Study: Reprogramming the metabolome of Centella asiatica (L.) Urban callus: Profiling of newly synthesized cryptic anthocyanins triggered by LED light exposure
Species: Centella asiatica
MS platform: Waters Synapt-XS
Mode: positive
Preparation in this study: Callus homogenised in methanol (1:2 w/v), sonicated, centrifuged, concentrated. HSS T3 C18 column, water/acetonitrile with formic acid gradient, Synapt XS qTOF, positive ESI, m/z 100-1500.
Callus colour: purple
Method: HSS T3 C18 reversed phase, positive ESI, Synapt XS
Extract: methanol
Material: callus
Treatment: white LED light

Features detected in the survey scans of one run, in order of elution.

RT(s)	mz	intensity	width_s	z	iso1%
487	467.158	6.8e2	3	1	32
487	462.203	5.9e2	2	1	33
489	445.208	2.3e3	3	-	-
489	405.212	4.3e3	2	1	21
489	163.090	6.0e2	3	-	-
490	446.209	1.7e3	3	1	29
490	451.162	1.7e3	3	1	25
491	345.146	3.4e3	2	1	14
491	340.190	2.9e3	3	1	20
491	243.135	1.2e3	2	-	-
491	231.071	9.1e2	3	-	-
491	261.147	7.7e2	2	1	30
492	209.147	1.1e3	2	1	16
492	470.201	1.8e3	2	1	25
493	435.127	7.0e2	2	-	-
493	435.131	7.9e2	3	-	-
495	388.290	6.9e2	2	1	25
495	250.130	9.4e2	2	1	14
496	454.269	1.1e3	3	1	21
496	369.151	4.8e3	3	1	15
496	459.225	2.2e3	3	-	-
496	470.202	1.8e3	2	-	-
496	177.071	1.2e3	3	-	-
496	316.251	6.2e2	2	-	-
500	470.202	2.5e3	2	1	23
500	252.110	6.6e2	3	-	-
501	413.176	3.1e3	2	1	25
502	431.192	8.2e2	3	1	25
505	227.159	6.0e2	3	-	-
507	211.163	2.1e3	2	1	12
507	459.226	1.2e3	3	1	20
508	466.226	6.3e2	2	-	-
509	413.174	2.0e4	2	1	19
509	357.148	1.0e3	3	1	16
509	352.191	9.7e2	3	-	-
511	279.119	1.9e3	40	-	-
511	163.091	8.2e2	2	-	-
511	484.192	8.2e2	3	-	-
512	195.120	1.7e3	2	-	-
512	483.192	3.6e3	3	1	22
512	478.235	2.3e3	3	1	28
514	448.222	1.5e3	3	1	26
514	453.178	1.9e3	2	1	20
515	387.143	9.2e2	3	-	-
515	211.163	2.0e3	2	-	-
517	446.207	1.7e3	2	1	29
517	451.162	1.6e3	2	1	20
518	163.090	1.3e3	2	1	12
519	211.164	5.1e3	2	1	14
520	446.145	1.2e3	2	-	-
520	424.162	1.3e3	3	1	27
521	276.151	6.4e3	2	1	15
522	431.191	1.4e3	3	1	23
522	426.234	6.3e2	3	-	-
523	446.207	1.2e3	3	-	-
523	451.162	1.5e3	3	-	-
524	374.179	1.0e3	2	1	21
524	379.134	7.0e2	2	-	-
526	373.144	1.8e3	3	1	18
526	368.190	1.2e3	2	-	-
531	346.171	7.2e2	3	1	18
532	393.115	1.1e3	2	1	28
532	388.157	8.5e2	3	1	20
533	325.135	5.9e2	2	1	20
534	211.164	1.4e4	2	1	11
534	505.215	6.1e2	2	1	27
534	252.194	8.6e2	2	1	19
538	245.150	6.3e3	2	1	15
539	417.211	1.1e3	2	1	26
539	412.254	6.4e2	3	1	21
539	261.147	3.2e3	2	1	13
540	243.135	6.4e3	2	1	14
540	215.138	1.1e3	2	-	-
540	415.162	1.0e3	2	1	20
540	262.149	6.4e2	3	-	-
541	469.157	2.7e3	2	1	19
541	464.201	2.5e3	3	1	22
541	163.090	1.1e3	3	-	-
543	387.143	1.4e3	2	1	21
543	354.208	1.7e3	2	1	29
543	359.163	1.2e3	3	-	-
546	528.274	6.3e2	2	-	-
546	533.233	1.6e3	2	1	18
550	204.124	2.4e3	2	1	11
553	499.170	1.4e3	3	1	27
553	517.181	1.1e3	3	1	29
553	437.242	7.2e2	3	-	-
554	459.224	2.2e3	3	-	-
555	359.165	2.0e4	3	1	13
555	354.207	1.4e4	3	1	14
555	231.071	3.9e3	3	1	13
555	479.147	2.2e3	2	1	17
555	249.084	1.3e3	3	-	-
555	290.113	1.2e3	2	1	16
555	375.139	1.1e3	3	1	17
555	461.134	6.3e2	2	1	24
555	497.160	1.6e3	2	1	22
555	695.336	7.8e2	2	-	-
555	319.168	2.5e3	2	1	17
556	459.191	7.9e2	2	-	-
557	429.212	1.4e3	2	1	26
557	386.266	6.1e2	3	-	-
557	424.257	6.4e2	2	1	29
557	245.150	7.0e3	2	1	15
557	286.178	7.1e2	2	-	-
559	555.166	1.4e3	3	1	21
559	550.208	1.3e3	3	1	27
561	387.143	1.2e3	2	1	20
563	181.102	6.2e3	2	1	12
563	429.179	2.6e3	3	-	-
563	446.206	1.3e3	3	-	-
563	451.163	5.0e3	3	1	20
564	359.164	3.6e3	2	1	13
564	354.208	3.0e3	2	1	15
564	231.071	1.2e3	2	-	-
566	481.175	4.0e3	2	1	19
566	211.116	3.7e3	3	1	18
566	476.220	1.8e3	2	1	22
569	388.196	2.5e3	2	1	17
569	393.151	1.7e3	2	1	17
570	358.182	6.0e2	2	-	-
570	403.193	9.8e2	2	1	24
572	549.210	1.2e3	3	1	26
573	257.154	6.9e2	2	-	-
573	436.257	2.1e3	6	-	-
574	603.199	8.6e2	2	1	30
574	603.187	8.2e2	3	1	35
574	620.219	6.8e2	3	-	-
575	163.054	8.2e2	3	-	-
576	313.135	9.8e2	3	-	-
577	441.214	4.1e3	3	1	20
579	489.279	8.1e2	2	-	-
581	387.144	6.7e2	4	1	28
582	403.195	7.1e2	2	-	-
583	436.257	7.1e2	3	-	-
583	441.214	9.8e2	3	1	27
584	273.195	6.5e2	3	-	-
585	273.189	7.8e2	2	-	-
588	549.204	6.3e2	2	1	36
588	343.148	1.8e3	2	1	21
588	325.135	7.6e2	2	-	-
588	549.211	6.5e2	4	1	35
591	247.187	6.4e2	2	-	-
594	425.275	1.5e3	3	-	-
595	425.280	1.2e3	3	1	30
596	429.213	7.3e2	2	-	-
599	487.294	6.6e2	3	-	-
600	513.186	1.5e3	3	1	31
600	531.198	1.2e3	3	1	26
601	349.158	1.2e3	2	-	-
601	325.137	7.5e2	3	-	-
602	441.213	8.9e2	2	1	23
604	247.189	6.8e2	39	-	-
610	279.119	2.0e3	16	1	20
610	573.300	6.6e2	2	-	-
611	551.320	8.6e2	3	1	35
611	441.211	9.2e2	2	1	31
612	441.216	8.0e2	3	1	36
614	639.192	8.0e2	3	1	39
615	617.208	1.2e3	3	-	-
615	634.234	1.1e3	3	-	-
615	177.071	9.5e2	3	-	-
615	195.082	7.2e2	3	-	-
616	551.321	7.7e2	4	-	-
616	573.305	7.5e2	4	1	29
616	183.095	6.1e2	2	-	-
617	357.129	1.8e3	2	1	24
617	339.116	7.9e2	2	1	22
620	374.204	1.5e3	2	-	-
620	374.199	9.4e2	1	-	-
620	613.207	6.1e2	3	-	-
621	373.180	3.5e3	2	-	-
621	368.225	2.1e3	2	1	20
621	231.071	8.0e2	3	-	-
624	409.244	1.4e3	2	1	18
624	431.228	2.3e3	3	-	-
624	279.118	1.8e3	4	1	22
625	339.117	8.4e2	2	-	-
629	465.179	1.3e3	2	1	22
630	451.141	1.8e3	3	-	-
630	847.341	9.1e2	3	1	49
630	249.084	7.1e2	3	-	-
630	435.168	4.9e4	3	1	15
630	395.169	2.8e3	2	1	19
630	231.070	1.4e3	2	-	-
630	231.123	1.3e3	2	-	-
630	273.137	1.1e3	3	-	-
630	474.241	6.6e2	3	-	-
630	357.118	6.6e2	2	1	27
630	430.210	3.8e4	2	1	15
630	377.157	4.0e3	2	1	22
630	497.160	3.9e3	2	1	18
630	479.147	3.3e3	2	1	19
630	290.114	1.8e3	2	1	16
630	461.136	1.0e3	2	1	25
630	538.191	8.4e2	2	1	24
630	359.143	7.3e2	3	-	-
632	424.257	1.7e3	2	1	22
632	387.142	5.9e3	2	1	21
632	429.212	5.8e3	2	-	-
